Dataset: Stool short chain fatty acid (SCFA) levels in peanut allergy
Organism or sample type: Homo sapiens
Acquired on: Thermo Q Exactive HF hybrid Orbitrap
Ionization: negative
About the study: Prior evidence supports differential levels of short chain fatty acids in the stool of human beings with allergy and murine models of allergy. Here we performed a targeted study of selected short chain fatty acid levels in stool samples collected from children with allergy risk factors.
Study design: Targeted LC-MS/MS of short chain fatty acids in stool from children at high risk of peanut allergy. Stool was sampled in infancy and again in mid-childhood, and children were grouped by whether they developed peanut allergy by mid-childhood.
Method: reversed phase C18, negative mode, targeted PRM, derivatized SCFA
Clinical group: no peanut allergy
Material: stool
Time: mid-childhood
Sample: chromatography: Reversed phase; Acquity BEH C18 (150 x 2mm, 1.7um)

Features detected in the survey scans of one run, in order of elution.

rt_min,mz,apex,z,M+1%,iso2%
5.04,252.8831,4.2e3,-,-,-
5.04,307.8747,4.0e3,-,-,-
5.04,391.8879,3.9e3,-,-,-
5.04,235.9900,1.3e4,-,-,-
5.04,207.9839,6.1e3,-,-,-
5.04,163.0391,4.6e3,-,-,-
5.04,328.9735,4.3e3,-,-,-
5.05,226.9001,4.5e3,-,-,-
5.05,179.0342,4.5e3,-,-,-
5.05,385.9389,3.8e3,-,-,-
5.05,303.9319,6.0e3,-,-,-
5.05,254.9054,4.6e3,-,-,-
5.05,184.8964,4.2e3,-,-,-
5.06,445.8313,5.1e3,-,-,-
5.06,316.8488,4.0e3,-,-,-
5.06,462.8789,3.8e3,-,-,-
5.06,259.9094,3.7e3,-,-,-
5.06,263.8893,4.0e3,-,-,-
5.07,360.1049,1.1e4,-,-,-
5.07,207.0506,6.4e3,-,-,-
5.07,216.9280,5.4e3,-,-,-
5.07,299.8410,4.1e3,-,-,-
5.07,168.9801,3.8e3,-,-,-
5.07,186.0012,3.7e3,-,-,-
5.07,240.9025,5.3e3,-,-,-
5.07,438.8737,4.4e3,-,-,-
5.07,249.9344,4.4e3,-,-,-
5.07,342.9474,3.8e3,-,-,-
5.08,407.1209,5.6e3,-,-,-
5.08,303.9374,5.2e3,-,-,-
5.08,322.0655,5.0e3,-,-,-
5.08,239.8963,4.4e3,-,-,-
5.08,156.9866,4.1e3,-,-,-
5.08,184.0243,4.1e3,-,-,-
5.08,224.8031,4.0e3,-,-,-
5.09,180.9226,7.1e3,-,-,-
5.09,180.8121,5.9e3,-,-,-
5.09,391.8881,5.0e3,-,-,-
5.09,174.0012,4.4e3,-,-,-
5.09,300.9191,4.2e3,-,-,-
5.09,418.8459,5.6e3,-,-,-
5.09,208.9603,3.9e3,-,-,-
5.09,189.8699,3.7e3,-,-,-
5.09,255.9181,3.7e3,-,-,-
5.10,427.1470,9.4e3,-,-,-
5.10,334.1157,7.5e3,-,-,-
5.10,226.9000,5.1e3,-,-,-
5.10,264.9092,4.4e3,-,-,-
5.10,369.9217,3.8e3,-,-,-
5.10,180.9296,7.6e3,-,-,-
5.10,229.1442,7.4e3,-,-,-
5.10,207.9839,6.2e3,-,-,-
5.10,328.8943,4.7e3,-,-,-
5.10,230.9134,4.0e3,-,-,-
5.10,274.9602,3.7e3,-,-,-
5.10,365.8889,3.7e3,-,-,-
5.11,215.9260,4.7e3,-,-,-
5.11,464.8785,4.0e3,-,-,-
5.11,290.9031,3.8e3,-,-,-
5.11,184.8952,5.2e3,-,-,-
5.11,267.0462,4.3e3,-,-,-
5.11,211.9076,4.3e3,-,-,-
5.11,390.8744,3.9e3,-,-,-
5.12,182.9208,5.8e3,-,-,-
5.12,283.9540,5.7e3,-,-,-
5.12,280.9192,4.4e3,-,-,-
5.12,195.9064,3.9e3,-,-,-
5.12,231.8710,4.6e3,-,-,-
5.12,170.8700,3.7e3,-,-,-
5.13,353.8562,5.6e3,-,-,-
5.13,322.1520,5.1e3,-,-,-
5.13,282.1095,5.0e3,-,-,-
5.13,154.0136,4.8e3,-,-,-
5.13,159.9643,4.8e3,-,-,-
5.13,164.0344,4.7e3,-,-,-
5.13,347.9421,3.6e3,-,-,-
5.14,160.9145,5.1e3,-,-,-
5.14,208.9731,4.7e3,-,-,-
5.14,211.0970,4.6e3,-,-,-
5.14,180.9118,4.5e3,-,-,-
5.14,433.8366,4.3e3,-,-,-
5.14,196.9433,4.3e3,-,-,-
5.14,416.8468,4.0e3,-,-,-
5.14,247.8846,4.1e3,-,-,-
5.14,278.8531,4.1e3,-,-,-
5.14,289.8854,3.9e3,-,-,-
5.14,198.1129,3.7e3,-,-,-
5.14,224.8031,3.6e3,-,-,-
5.15,268.0939,4.9e3,-,-,-
5.15,185.0060,4.9e3,-,-,-
5.15,235.8626,1.3e4,-,-,-
5.15,316.8487,4.6e3,-,-,-
5.15,308.0500,4.6e3,-,-,-
5.15,198.8941,4.0e3,-,-,-
5.15,392.8694,3.7e3,-,-,-
5.16,308.1364,5.6e3,-,-,-
5.16,175.1158,5.3e3,-,-,-
5.16,164.0456,4.1e3,-,-,-
5.16,180.8127,4.5e3,-,-,-
5.16,257.0488,4.1e3,-,-,-
5.16,288.9531,4.0e3,-,-,-
5.16,249.9344,3.9e3,-,-,-
5.16,160.9818,3.9e3,-,-,-
5.17,401.8850,6.5e3,-,-,-
5.17,210.9830,6.3e3,-,-,-
5.17,385.8677,5.4e3,-,-,-
5.17,393.8494,5.1e3,-,-,-
5.17,159.8684,4.6e3,-,-,-
5.17,235.9898,1.2e4,-,-,-
5.17,174.9961,7.4e3,-,-,-
5.17,207.9839,6.3e3,-,-,-
5.17,353.8571,5.0e3,-,-,-
5.17,438.8738,4.1e3,-,-,-
5.17,227.9123,3.7e3,-,-,-
5.17,395.9612,5.8e3,-,-,-
5.17,255.8816,5.6e3,-,-,-
5.17,163.0391,5.3e3,-,-,-
5.17,327.8593,4.6e3,-,-,-
5.17,154.9455,3.6e3,-,-,-
5.18,408.0009,1.6e4,-,-,-
5.18,402.8986,5.0e3,-,-,-
5.18,226.8992,4.9e3,-,-,-
5.18,307.8748,4.3e3,-,-,-
5.18,361.9670,1.5e4,-,-,-
5.18,393.0367,8.5e3,-,-,-
5.18,221.8001,5.1e3,-,-,-
5.18,263.8893,4.7e3,-,-,-
5.19,326.0741,2.6e4,-,-,-
5.19,359.9692,2.2e4,-,-,-
5.19,362.9750,8.3e3,-,-,-
5.19,361.0461,7.9e3,-,-,-
5.19,340.8860,5.3e3,-,-,-
5.19,240.8705,3.8e3,-,-,-
5.19,287.0884,3.6e3,-,-,-
5.19,299.0551,2.3e4,-,-,-
5.19,324.0836,1.1e4,-,-,-
5.19,361.0555,7.6e3,-,-,-
5.19,467.0408,6.0e3,-,-,-
5.19,389.0247,5.1e3,-,-,-
5.19,240.9025,4.5e3,-,-,-
5.19,390.9013,4.0e3,-,-,-
5.19,204.9661,3.9e3,-,-,-
5.20,399.0533,2.1e4,-,-,-
5.20,264.0759,1.3e4,-,-,-
5.20,321.0370,1.0e4,-,-,-
5.20,475.9883,8.2e3,-,-,-
5.20,301.0522,6.9e3,-,-,-
5.20,360.9776,1.2e4,-,-,-
5.20,171.0191,5.2e3,-,-,-
5.20,348.0562,5.2e3,-,-,-
5.20,342.9475,4.4e3,-,-,-
5.20,323.0342,4.0e3,-,-,-
5.20,391.8881,3.9e3,-,-,-
5.20,256.9205,3.8e3,-,-,-
5.20,395.9085,3.8e3,-,-,-
5.21,165.0184,1.6e4,-,-,-
5.21,420.2729,1.3e4,-,-,-
5.21,289.8854,5.1e3,-,-,-
5.21,219.9227,4.4e3,-,-,-
5.21,207.9754,4.4e3,-,-,-
5.21,194.9879,4.0e3,-,-,-
5.21,204.9363,3.8e3,-,-,-
5.21,354.8955,5.3e3,-,-,-
5.21,385.8734,4.2e3,-,-,-
5.21,259.0135,3.6e3,-,-,-
5.22,180.9227,7.2e3,-,-,-
5.22,168.9230,5.3e3,-,-,-
5.22,464.8784,4.9e3,-,-,-
5.22,166.9069,3.9e3,-,-,-
5.22,268.9070,3.8e3,-,-,-
5.22,319.9835,4.5e3,-,-,-
5.22,249.9185,4.1e3,-,-,-
5.22,186.1128,4.0e3,-,-,-
5.22,240.1259,3.8e3,-,-,-
5.22,162.9815,4.3e3,-,-,-
5.22,334.8805,4.1e3,-,-,-
5.22,184.0241,3.8e3,-,-,-
5.23,272.0347,5.5e3,-,-,-
5.23,154.9318,4.6e3,-,-,-
5.23,402.8986,4.3e3,-,-,-
5.23,329.9371,5.4e3,-,-,-
5.23,198.8848,4.6e3,-,-,-
5.23,453.8553,4.3e3,-,-,-
5.24,265.0941,8.6e3,-,-,-
5.24,226.9002,5.2e3,-,-,-
5.24,418.8458,4.7e3,-,-,-
5.24,159.9643,4.2e3,-,-,-
5.24,179.0341,3.7e3,-,-,-
5.24,172.9816,4.7e3,-,-,-
5.24,348.8592,4.4e3,-,-,-
5.24,355.8616,3.9e3,-,-,-
5.25,155.9304,4.8e3,-,-,-
5.25,288.9531,4.6e3,-,-,-
5.25,231.8629,4.1e3,-,-,-
5.25,235.8612,1.2e4,-,-,-
5.25,405.8763,4.4e3,-,-,-
5.25,263.8893,4.2e3,-,-,-
5.25,189.8699,4.0e3,-,-,-
5.25,215.9260,3.9e3,-,-,-
5.25,218.9698,5.6e3,-,-,-
